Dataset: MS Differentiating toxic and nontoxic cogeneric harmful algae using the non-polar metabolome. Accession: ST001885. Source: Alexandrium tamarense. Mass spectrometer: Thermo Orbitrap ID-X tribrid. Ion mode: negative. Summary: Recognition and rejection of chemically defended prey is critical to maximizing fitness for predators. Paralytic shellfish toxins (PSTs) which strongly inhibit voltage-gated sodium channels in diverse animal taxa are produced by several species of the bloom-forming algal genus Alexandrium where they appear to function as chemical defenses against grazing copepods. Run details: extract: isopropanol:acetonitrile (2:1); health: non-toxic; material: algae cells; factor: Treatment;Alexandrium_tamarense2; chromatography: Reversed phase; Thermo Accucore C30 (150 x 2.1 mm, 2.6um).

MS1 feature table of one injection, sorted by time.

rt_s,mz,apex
157,547.377,1.1e5
158,375.315,6.6e5
158,495.443,5.7e5
158,909.481,5.1e5
158,687.448,4.6e5
158,459.363,4.0e5
158,493.427,3.5e5
158,767.510,3.4e5
158,356.158,3.3e5
158,711.448,3.2e5
158,678.495,3.1e5
158,883.590,2.8e5
158,723.484,2.8e5
158,685.407,2.3e5
158,761.466,2.2e5
158,1112.923,2.1e5
158,499.322,2.0e5
158,509.386,1.6e5
158,1905.051,1.5e5
158,897.504,1.4e5
158,773.440,1.4e5
158,439.391,1.3e5
158,984.499,1.1e5
158,716.451,1.1e5
158,384.161,1.1e5
158,735.449,6.3e5
158,881.509,4.2e5
158,698.521,2.6e5
158,911.585,2.5e5
158,525.454,2.5e5
158,594.395,2.4e5
158,654.495,2.3e5
158,680.474,2.2e5
158,771.427,2.1e5
158,658.472,1.9e5
158,808.522,1.6e5
158,1801.057,1.6e5
159,694.490,1.4e5
159,919.547,1.4e5
159,635.452,1.1e5
160,755.474,4.6e5
160,992.522,4.4e5
160,895.554,4.4e5
160,255.233,3.2e5
160,1185.767,2.3e5
160,656.456,1.8e5
160,966.917,1.7e5
160,688.452,1.6e5
160,984.260,1.6e5
160,785.485,1.3e5
160,762.470,1.3e5
160,902.549,5.7e5
160,927.634,4.3e5
160,869.452,2.3e5
160,783.436,2.2e5
160,929.515,2.1e5
160,681.478,1.5e5
160,936.606,1.1e5
160,653.373,1.0e5
161,1689.972,6.0e5
161,597.391,3.3e5
161,465.305,2.9e5
161,998.540,2.6e5
161,748.429,2.5e5
161,738.517,2.3e5
161,717.435,1.9e5
161,939.634,1.4e5
161,739.480,1.2e5
161,844.535,1.2e5
161,883.467,2.6e5
161,672.488,1.6e5
161,667.479,1.3e5
161,688.456,1.1e5
161,696.457,1.0e5
162,891.657,5.2e5
162,662.464,2.1e5
162,581.369,1.1e5
162,559.379,1.1e5
162,859.546,1.0e5
162,696.469,1.0e5
162,479.339,3.6e5
162,281.249,3.5e5
162,903.657,1.3e5
162,762.409,1.0e5
163,652.479,3.4e5
163,838.605,2.8e5
163,782.488,2.7e5
163,917.673,1.8e5
163,437.400,1.7e5
163,801.516,1.4e5
163,853.580,1.2e5
163,643.396,1.1e5
163,670.472,5.8e5
163,853.478,5.5e5
163,774.516,5.1e5
163,159.975,4.8e5
163,1303.670,4.2e5
163,839.520,3.4e5
163,769.466,3.2e5
163,719.452,3.1e5
163,1165.617,2.5e5
163,879.559,2.5e5
163,527.396,2.4e5
163,774.574,2.2e5
163,1017.471,2.1e5
163,687.506,1.9e5
163,490.355,1.9e5
163,733.490,1.9e5
163,1295.822,1.8e5
163,898.554,1.7e5
163,736.404,1.3e5
163,917.440,1.3e5
164,551.469,6.1e5
164,637.468,6.0e5
164,905.531,4.8e5
164,467.411,4.7e5
164,649.408,3.4e5
164,509.369,3.3e5
164,341.269,3.2e5
164,809.449,3.1e5
164,836.508,3.1e5
164,887.541,3.1e5
164,867.559,2.8e5
164,851.564,2.7e5
164,742.467,2.7e5
164,576.430,2.6e5
164,790.497,2.5e5
164,732.434,2.2e5
164,731.474,2.0e5
164,451.380,1.9e5
164,631.458,1.6e5
164,507.443,1.6e5
164,673.480,1.6e5
164,458.227,1.5e5
164,431.299,1.5e5
164,695.391,1.5e5
164,820.475,1.4e5
164,665.463,1.3e5
164,671.453,1.3e5
164,439.416,1.3e5
164,709.421,1.3e5
164,653.463,1.2e5
164,539.469,1.1e5
164,678.460,1.1e5
164,939.617,1.1e5
165,738.457,6.0e5
165,780.521,5.1e5
165,913.601,4.5e5
165,699.423,4.4e5
165,637.385,4.3e5
165,917.551,4.2e5
165,697.407,3.9e5
165,989.548,3.6e5
165,1045.536,3.5e5
165,587.431,3.3e5
165,622.504,3.1e5
165,685.490,3.1e5
165,682.472,3.0e5
165,757.466,2.9e5
165,684.505,2.9e5
165,759.482,2.9e5
165,785.452,2.8e5
165,684.488,2.7e5
165,580.385,2.3e5
165,520.365,2.2e5
165,156.981,2.1e5
165,865.543,2.0e5
165,1741.999,1.8e5
165,663.484,1.7e5
165,677.457,1.6e5
165,547.377,1.5e5
165,383.316,1.5e5
165,701.485,1.5e5
165,695.453,1.5e5
165,909.570,1.4e5
165,635.416,1.4e5
165,903.536,1.4e5
165,927.617,1.4e5
165,621.437,1.4e5
165,702.472,1.3e5
165,1023.224,1.3e5
165,565.483,1.3e5
165,761.488,1.1e5
165,620.453,1.1e5
165,659.429,1.0e5
165,609.510,1.0e5
165,1744.014,5.4e5
165,873.504,3.3e5
165,1131.753,3.3e5
165,765.604,1.6e5
165,675.424,1.1e5
166,1030.808,2.2e5
166,579.499,1.2e5
166,1566.934,1.2e5
166,651.520,1.0e5
166,765.459,4.5e5
166,857.506,3.1e5
166,815.598,2.2e5
166,835.467,1.7e5
166,1628.057,1.4e5
